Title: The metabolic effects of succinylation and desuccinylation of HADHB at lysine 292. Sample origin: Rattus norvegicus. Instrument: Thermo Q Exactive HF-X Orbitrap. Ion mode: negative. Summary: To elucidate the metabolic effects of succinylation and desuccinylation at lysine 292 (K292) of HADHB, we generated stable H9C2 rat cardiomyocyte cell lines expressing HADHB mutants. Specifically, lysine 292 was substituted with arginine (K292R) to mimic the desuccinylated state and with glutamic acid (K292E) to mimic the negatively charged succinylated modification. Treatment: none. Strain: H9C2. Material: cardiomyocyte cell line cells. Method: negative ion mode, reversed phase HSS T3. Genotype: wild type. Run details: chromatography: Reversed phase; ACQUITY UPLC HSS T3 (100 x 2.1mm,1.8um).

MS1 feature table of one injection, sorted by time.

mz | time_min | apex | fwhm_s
387.0784 | 3.56 | 6.5e5 | 9
117.0335 | 3.56 | 6.1e5 | 10
147.0287 | 3.56 | 5.8e5 | 103
725.3776 | 3.56 | 5.6e5 | 4
437.2156 | 3.56 | 4.7e5 | 5
703.2064 | 3.56 | 4.7e5 | 7
706.3903 | 3.58 | 1.4e6 | 8
255.0527 | 3.58 | 8.6e5 | 5
414.0781 | 3.58 | 8.4e5 | 5
722.4086 | 3.58 | 6.2e5 | 4
411.0590 | 3.58 | 5.2e5 | 10
786.4003 | 3.58 | 5.1e5 | 5
76.7795 | 3.58 | 5.0e5 | 13
602.7968 | 3.59 | 1.1e6 | 4
357.1203 | 3.59 | 7.5e5 | 4
393.0970 | 3.59 | 4.6e5 | 3
145.0861 | 3.60 | 3.0e6 | 7
307.1660 | 3.60 | 1.9e6 | 5
206.0816 | 3.60 | 1.0e6 | 7
504.2024 | 3.60 | 1.0e6 | 7
111.0803 | 3.60 | 9.6e5 | 15
179.0700 | 3.60 | 9.2e5 | 6
632.8472 | 3.60 | 7.0e5 | 4
350.1847 | 3.60 | 4.8e5 | 5
153.1022 | 3.60 | 4.8e5 | 4
198.0815 | 3.61 | 1.6e6 | 7
585.7536 | 3.61 | 1.4e6 | 4
195.0636 | 3.61 | 1.1e6 | 11
270.1168 | 3.61 | 9.9e5 | 10
194.9876 | 3.61 | 4.7e5 | 71
154.0913 | 3.63 | 3.7e6 | 9
878.4075 | 3.63 | 5.1e5 | 4
253.0738 | 3.63 | 5.1e5 | 15
146.9648 | 3.63 | 5.0e5 | 35
165.0544 | 3.64 | 1.9e6 | 7
236.0924 | 3.65 | 1.6e6 | 7
493.2647 | 3.65 | 9.2e5 | 5
653.3732 | 3.65 | 7.0e5 | 5
642.2918 | 3.65 | 6.3e5 | 6
562.7574 | 3.65 | 6.1e5 | 6
434.1596 | 3.66 | 5.6e6 | 6
317.1164 | 3.66 | 1.2e6 | 6
744.8456 | 3.66 | 8.4e5 | 5
456.1417 | 3.66 | 6.9e5 | 5
135.0441 | 3.68 | 5.9e6 | 9
120.0446 | 3.68 | 2.3e6 | 5
106.0398 | 3.68 | 2.1e6 | 5
83.0241 | 3.68 | 1.1e6 | 8
652.8796 | 3.68 | 8.8e5 | 5
225.0072 | 3.68 | 8.1e5 | 5
153.0297 | 3.69 | 6.4e5 | 8
241.1063 | 3.70 | 1.5e6 | 8
217.1072 | 3.70 | 7.6e5 | 7
394.1105 | 3.70 | 5.1e5 | 3
360.1584 | 3.70 | 4.7e5 | 9
292.0953 | 3.70 | 4.2e5 | 9
108.0205 | 3.70 | 4.0e5 | 5
169.0856 | 3.71 | 4.3e6 | 46
96.9768 | 3.71 | 6.0e5 | 3
127.0005 | 3.71 | 4.3e5 | 14
136.0155 | 3.73 | 2.3e6 | 6
163.0392 | 3.73 | 1.8e6 | 17
892.3514 | 3.73 | 1.6e6 | 5
119.0491 | 3.73 | 7.5e5 | 8
144.0736 | 3.73 | 7.2e5 | 17
140.0345 | 3.73 | 4.6e5 | 12
445.6736 | 3.74 | 2.6e6 | 6
792.9036 | 3.74 | 8.5e5 | 6
621.8245 | 3.74 | 5.2e5 | 5
207.0111 | 3.74 | 4.5e5 | 10
187.0063 | 3.75 | 2.2e6 | 10
476.1684 | 3.75 | 1.3e6 | 8
136.0393 | 3.75 | 9.5e5 | 8
181.0087 | 3.75 | 6.2e5 | 28
282.9664 | 3.75 | 5.7e5 | 23
223.0291 | 3.75 | 4.7e5 | 27
183.0270 | 3.75 | 4.4e5 | 28
199.1330 | 3.76 | 1.1e6 | 167
89.0299 | 3.76 | 4.2e5 | 20
141.0289 | 3.76 | 4.2e5 | 5
631.2701 | 3.78 | 1.2e6 | 8
627.3299 | 3.78 | 8.0e5 | 3
438.1341 | 3.78 | 6.4e5 | 9
189.0331 | 3.78 | 4.7e5 | 4
202.0902 | 3.79 | 1.8e6 | 5
146.0240 | 3.79 | 9.8e5 | 15
653.2290 | 3.79 | 5.3e5 | 9
120.0445 | 3.79 | 4.3e5 | 14
93.0339 | 3.80 | 4.5e6 | 6
513.1557 | 3.80 | 1.4e6 | 8
228.0690 | 3.80 | 7.9e5 | 10
181.0500 | 3.80 | 5.4e5 | 17
155.0453 | 3.80 | 4.4e5 | 8
284.0933 | 3.80 | 4.4e5 | 4
179.0341 | 3.81 | 1.4e6 | 14
255.0092 | 3.81 | 8.9e5 | 7
480.1466 | 3.81 | 6.2e5 | 5
93.0334 | 3.83 | 5.2e6 | 3
167.0704 | 3.83 | 8.8e5 | 14
627.8270 | 3.83 | 5.3e5 | 4
204.0661 | 3.83 | 4.8e5 | 5
385.6644 | 3.83 | 4.3e5 | 5
688.6038 | 3.84 | 2.3e6 | 5
155.0009 | 3.84 | 1.7e6 | 94
177.0550 | 3.84 | 9.3e5 | 9
367.1729 | 3.84 | 5.2e5 | 4
456.1794 | 3.85 | 5.9e5 | 8
565.2594 | 3.85 | 5.2e5 | 4
288.1269 | 3.87 | 2.0e6 | 5
424.1540 | 3.87 | 1.3e6 | 7
149.0958 | 3.87 | 5.3e5 | 6
126.9038 | 3.87 | 4.2e5 | 32
500.1133 | 3.87 | 4.1e5 | 11
123.0440 | 3.88 | 1.2e6 | 7
151.0248 | 3.88 | 9.4e5 | 13
337.0785 | 3.88 | 8.2e5 | 5
143.9902 | 3.88 | 4.3e5 | 50
145.0860 | 3.89 | 2.5e6 | 8
736.4293 | 3.89 | 6.3e5 | 4
121.0384 | 3.89 | 5.8e5 | 35
170.0896 | 3.89 | 5.2e5 | 14
131.0705 | 3.90 | 4.4e6 | 8
371.0598 | 3.90 | 1.9e6 | 9
338.0474 | 3.90 | 6.0e5 | 10
154.0135 | 3.90 | 5.7e5 | 12
201.1128 | 3.91 | 8.9e5 | 24
213.1124 | 3.91 | 8.5e5 | 17
193.0863 | 3.91 | 7.8e5 | 12
152.0016 | 3.91 | 6.5e5 | 9
261.1345 | 3.91 | 6.1e5 | 8
200.1284 | 3.91 | 5.8e5 | 5
181.0859 | 3.91 | 5.7e5 | 50
473.1639 | 3.91 | 5.7e5 | 5
258.1703 | 3.91 | 4.5e5 | 5
375.0305 | 3.93 | 1.7e6 | 10
239.0907 | 3.93 | 9.0e5 | 19
388.1528 | 3.93 | 6.4e5 | 11
227.0918 | 3.93 | 5.7e5 | 18
365.0706 | 3.94 | 6.9e5 | 9
183.0652 | 3.94 | 6.5e5 | 14
221.0805 | 3.94 | 4.4e5 | 9
494.1639 | 3.95 | 1.5e6 | 7
83.0238 | 3.95 | 1.4e6 | 5
343.0872 | 3.95 | 1.3e6 | 8
106.0399 | 3.95 | 9.9e5 | 5
405.0879 | 3.95 | 9.1e5 | 8
530.1257 | 3.95 | 8.4e5 | 6
518.2163 | 3.95 | 8.0e5 | 9
389.1155 | 3.95 | 7.8e5 | 7
484.2787 | 3.95 | 6.3e5 | 4
427.0702 | 3.95 | 5.2e5 | 9
435.0501 | 3.95 | 5.0e5 | 9
236.9703 | 3.95 | 4.9e5 | 33
413.0034 | 3.95 | 4.0e5 | 6
432.1806 | 3.97 | 1.5e6 | 7
237.0760 | 3.97 | 1.3e6 | 6
871.9322 | 3.97 | 1.1e6 | 7
470.1590 | 3.97 | 8.5e5 | 7
134.0237 | 3.97 | 5.5e5 | 5
426.0828 | 3.97 | 4.1e5 | 5
217.0023 | 3.98 | 2.6e6 | 82
231.1236 | 3.98 | 5.9e5 | 11
266.0867 | 3.98 | 5.2e5 | 11
225.0072 | 3.98 | 4.8e5 | 6
502.2332 | 3.98 | 4.7e5 | 4
182.0088 | 3.98 | 4.7e5 | 9
188.1074 | 3.98 | 4.4e5 | 9
179.0697 | 3.99 | 1.4e6 | 7
359.1249 | 3.99 | 6.0e5 | 3
294.4801 | 3.99 | 5.3e5 | 56
542.1248 | 3.99 | 4.8e5 | 5
170.0441 | 3.99 | 4.7e5 | 35
272.0886 | 3.99 | 4.5e5 | 32
171.0269 | 4.00 | 2.2e6 | 108
667.3164 | 4.00 | 1.1e6 | 8
211.0965 | 4.00 | 1.1e6 | 9
299.0051 | 4.00 | 6.4e5 | 25
282.9667 | 4.00 | 4.7e5 | 8
668.3261 | 4.00 | 4.5e5 | 4
313.0941 | 4.01 | 4.3e6 | 5
303.1380 | 4.01 | 1.2e6 | 5
411.0059 | 4.01 | 1.0e6 | 10
473.0060 | 4.01 | 8.2e5 | 10
872.9273 | 4.01 | 8.0e5 | 7
175.0970 | 4.01 | 5.7e5 | 14
195.1016 | 4.01 | 4.9e5 | 7
88.2611 | 4.01 | 4.7e5 | 10
628.3424 | 4.03 | 6.4e5 | 6
357.1546 | 4.04 | 3.7e6 | 6
333.1113 | 4.04 | 2.1e6 | 8
335.1080 | 4.04 | 8.3e5 | 5
141.0910 | 4.04 | 7.1e5 | 28
638.2741 | 4.04 | 6.4e5 | 5
192.9576 | 4.04 | 6.1e5 | 56
201.0244 | 4.05 | 7.2e5 | 16
602.7967 | 4.05 | 6.5e5 | 7
155.1065 | 4.05 | 5.7e5 | 6
315.1749 | 4.05 | 5.2e5 | 4
891.8650 | 4.07 | 1.5e6 | 5
297.0003 | 4.07 | 1.5e6 | 7
602.2013 | 4.07 | 7.1e5 | 4
112.9982 | 4.07 | 5.7e5 | 80
189.1125 | 4.08 | 1.6e6 | 8
382.9752 | 4.08 | 1.4e6 | 5
193.0496 | 4.08 | 6.4e5 | 17
94.9797 | 4.08 | 6.3e5 | 43
360.9916 | 4.09 | 1.9e6 | 5
466.1330 | 4.09 | 1.3e6 | 5
376.9655 | 4.10 | 5.8e6 | 7
317.0021 | 4.10 | 5.7e6 | 5
266.9895 | 4.10 | 5.3e6 | 8
292.9595 | 4.10 | 4.5e6 | 7
558.9867 | 4.10 | 3.5e6 | 4
354.9582 | 4.10 | 2.9e6 | 6
233.9904 | 4.10 | 2.9e6 | 7
314.9666 | 4.10 | 2.9e6 | 5
300.9711 | 4.10 | 2.9e6 | 6
248.9798 | 4.10 | 2.7e6 | 7
294.9555 | 4.10 | 1.7e6 | 6
249.9869 | 4.10 | 1.5e6 | 5
492.9894 | 4.10 | 1.2e6 | 5
250.9948 | 4.10 | 1.2e6 | 5
256.9820 | 4.10 | 1.1e6 | 3
219.0223 | 4.10 | 8.3e5 | 5
120.0373 | 4.12 | 2.5e6 | 283
323.0742 | 4.12 | 2.0e6 | 3
90.0337 | 4.12 | 1.7e6 | 7
336.9487 | 4.12 | 1.3e6 | 5
244.9844 | 4.12 | 9.0e5 | 21
240.0424 | 4.13 | 5.5e6 | 6
203.0140 | 4.13 | 2.8e6 | 5
239.0592 | 4.13 | 2.7e6 | 7
599.2692 | 4.13 | 1.4e6 | 3
242.0393 | 4.13 | 1.4e6 | 5
83.0240 | 4.13 | 1.2e6 | 7
316.9634 | 4.13 | 1.2e6 | 6
151.0045 | 4.14 | 2.3e6 | 8
176.0000 | 4.14 | 1.3e6 | 5
117.9275 | 4.14 | 1.3e6 | 5
280.1311 | 4.14 | 1.3e6 | 4
151.9963 | 4.14 | 8.3e5 | 5
285.0743 | 4.15 | 3.3e6 | 4
353.1155 | 4.15 | 2.5e6 | 5
149.0758 | 4.15 | 2.5e6 | 4
223.0740 | 4.15 | 2.3e6 | 5
307.0558 | 4.15 | 1.7e6 | 4
384.0488 | 4.17 | 3.0e6 | 5
408.1260 | 4.17 | 2.3e6 | 4
298.1475 | 4.17 | 2.1e6 | 4
350.1079 | 4.17 | 1.3e6 | 59
125.6898 | 4.18 | 3.8e6 | 6
126.4311 | 4.18 | 3.5e6 | 6
291.0846 | 4.18 | 1.6e6 | 5
268.0413 | 4.18 | 1.3e6 | 11
181.0860 | 4.18 | 1.1e6 | 7
97.0648 | 4.18 | 8.4e5 | 17
82.0699 | 4.19 | 4.2e6 | 7
486.1370 | 4.19 | 3.1e6 | 4
224.0375 | 4.19 | 2.9e6 | 7
239.0769 | 4.19 | 2.6e6 | 282
144.0440 | 4.20 | 4.1e6 | 4
274.1041 | 4.20 | 3.4e6 | 4
124.0475 | 4.20 | 1.9e6 | 5
357.1129 | 4.20 | 1.9e6 | 6
131.0898 | 4.20 | 1.4e6 | 6
284.0493 | 4.20 | 1.3e6 | 6
98.0649 | 4.22 | 4.6e6 | 7
887.8883 | 4.22 | 3.1e6 | 4
238.0739 | 4.22 | 2.2e6 | 8
290.0660 | 4.22 | 1.5e6 | 10
207.0575 | 4.23 | 1.4e6 | 4
203.0313 | 4.24 | 4.4e6 | 7
132.8664 | 4.24 | 2.0e6 | 8
88.0030 | 4.24 | 1.5e6 | 4
178.9870 | 4.24 | 1.4e6 | 6
140.0106 | 4.25 | 1.1e6 | 52
241.1076 | 4.25 | 1.0e6 | 14
75.0077 | 4.25 | 8.2e5 | 6
175.0962 | 4.26 | 2.9e6 | 5
288.1270 | 4.26 | 2.9e6 | 5
297.1337 | 4.26 | 1.2e6 | 5
156.0735 | 4.26 | 6.6e5 | 6
410.1529 | 4.26 | 6.6e5 | 5
149.0758 | 4.26 | 5.7e5 | 5
302.1432 | 4.28 | 2.9e6 | 5
276.9739 | 4.28 | 2.2e6 | 6
199.1691 | 4.28 | 1.7e6 | 289
197.1178 | 4.28 | 8.7e5 | 17
215.0916 | 4.29 | 7.5e5 | 11
130.0580 | 4.29 | 5.7e5 | 8
98.9548 | 4.29 | 5.3e5 | 16
227.0920 | 4.30 | 2.4e6 | 5
171.0655 | 4.30 | 1.2e6 | 90
524.9290 | 4.30 | 8.1e5 | 9
283.4541 | 4.30 | 7.8e5 | 5
111.0803 | 4.30 | 6.5e5 | 8
132.0294 | 4.30 | 6.3e5 | 9
224.0275 | 4.32 | 3.5e6 | 5
225.0072 | 4.32 | 1.9e6 | 5
301.0585 | 4.32 | 1.4e6 | 3
434.1298 | 4.32 | 6.8e5 | 15
402.0104 | 4.32 | 5.4e5 | 6
109.0284 | 4.32 | 4.5e5 | 15
277.0157 | 4.33 | 4.5e6 | 5
225.0248 | 4.33 | 2.2e6 | 5
129.0909 | 4.33 | 1.0e6 | 19
146.9821 | 4.33 | 9.0e5 | 17
219.0656 | 4.33 | 6.7e5 | 10
108.9009 | 4.33 | 6.1e5 | 13
112.9804 | 4.33 | 5.6e5 | 13
242.1754 | 4.33 | 5.4e5 | 7
259.1178 | 4.33 | 5.4e5 | 6
91.0543 | 4.34 | 7.0e5 | 6
217.0475 | 4.34 | 6.2e5 | 5
88.0110 | 4.34 | 5.0e5 | 14
136.0473 | 4.34 | 4.7e5 | 3
83.0241 | 4.35 | 1.3e6 | 6
215.1286 | 4.35 | 7.7e5 | 11
152.0709 | 4.35 | 5.5e5 | 6
229.1079 | 4.35 | 5.2e5 | 5
192.9577 | 4.35 | 5.2e5 | 10
187.0874 | 4.35 | 5.0e5 | 4
177.0398 | 4.35 | 4.5e5 | 4
207.0223 | 4.37 | 1.0e6 | 5
308.9571 | 4.37 | 9.2e5 | 15
127.0005 | 4.37 | 5.2e5 | 6
158.1258 | 4.37 | 4.7e5 | 13
243.0097 | 4.38 | 5.0e6 | 21
159.1015 | 4.38 | 3.5e6 | 14
171.0269 | 4.38 | 1.6e6 | 65
132.9906 | 4.38 | 1.2e6 | 14
442.0152 | 4.38 | 1.2e6 | 17
297.4426 | 4.38 | 8.9e5 | 8
522.1576 | 4.38 | 8.6e5 | 4
260.9755 | 4.38 | 7.6e5 | 14
338.0478 | 4.38 | 6.1e5 | 12
166.0504 | 4.38 | 5.6e5 | 15
155.1068 | 4.38 | 4.9e5 | 10
213.1491 | 4.38 | 4.7e5 | 13
214.1445 | 4.39 | 4.6e6 | 4
142.0193 | 4.39 | 2.2e6 | 21
446.1943 | 4.39 | 1.5e6 | 11
357.1288 | 4.39 | 1.5e6 | 8
335.1101 | 4.39 | 1.1e6 | 5
474.1465 | 4.39 | 1.1e6 | 4
297.2424 | 4.39 | 7.5e5 | 14
378.1070 | 4.39 | 5.7e5 | 8
371.0869 | 4.39 | 5.5e5 | 4
233.0426 | 4.39 | 5.0e5 | 4
438.1691 | 4.39 | 4.9e5 | 4
118.9682 | 4.40 | 1.8e6 | 55
384.1212 | 4.40 | 9.7e5 | 7
149.0235 | 4.40 | 6.9e5 | 12
266.9895 | 4.40 | 5.0e5 | 4
427.0236 | 4.40 | 4.5e5 | 10
243.1239 | 4.42 | 1.2e6 | 6
165.0909 | 4.42 | 1.0e6 | 6
216.1060 | 4.42 | 7.6e5 | 4
181.0088 | 4.42 | 5.2e5 | 10
136.8617 | 4.42 | 5.2e5 | 15
166.0135 | 4.43 | 5.7e6 | 7
186.1126 | 4.43 | 1.7e6 | 7
251.1106 | 4.43 | 1.2e6 | 4
338.1437 | 4.43 | 1.1e6 | 4
139.1116 | 4.43 | 9.8e5 | 8
427.1657 | 4.43 | 8.4e5 | 4
102.0267 | 4.43 | 8.2e5 | 14
265.1069 | 4.43 | 7.2e5 | 10
149.0457 | 4.43 | 6.4e5 | 17
123.0077 | 4.43 | 5.3e5 | 11
282.2510 | 4.43 | 4.1e5 | 7
177.0549 | 4.44 | 4.7e6 | 6
587.2862 | 4.44 | 4.6e6 | 4
113.0595 | 4.44 | 3.6e6 | 7
623.2596 | 4.44 | 2.5e6 | 6
179.0339 | 4.44 | 1.7e6 | 8
195.0650 | 4.44 | 1.6e6 | 5
195.1016 | 4.44 | 9.2e5 | 13
197.0810 | 4.44 | 9.1e5 | 12
245.1387 | 4.44 | 8.8e5 | 8
295.1183 | 4.44 | 6.6e5 | 9
111.0439 | 4.44 | 5.6e5 | 14
94.9895 | 4.44 | 4.2e5 | 10
196.0248 | 4.45 | 1.5e6 | 6
133.0647 | 4.45 | 1.5e6 | 7
625.2595 | 4.45 | 9.4e5 | 4
289.0085 | 4.45 | 6.7e5 | 15
168.1021 | 4.45 | 6.0e5 | 6
606.0750 | 4.45 | 5.6e5 | 4
305.0223 | 4.45 | 5.4e5 | 11
143.0203 | 4.45 | 5.3e5 | 13
184.9847 | 4.45 | 5.0e5 | 6
94.0286 | 4.45 | 4.9e5 | 11
323.0278 | 4.45 | 4.3e5 | 6
231.1234 | 4.45 | 4.1e5 | 7
124.0061 | 4.47 | 1.3e6 | 25
264.1272 | 4.47 | 9.6e5 | 4
249.1130 | 4.47 | 7.8e5 | 5
303.0894 | 4.47 | 6.6e5 | 10
193.0496 | 4.47 | 6.5e5 | 8
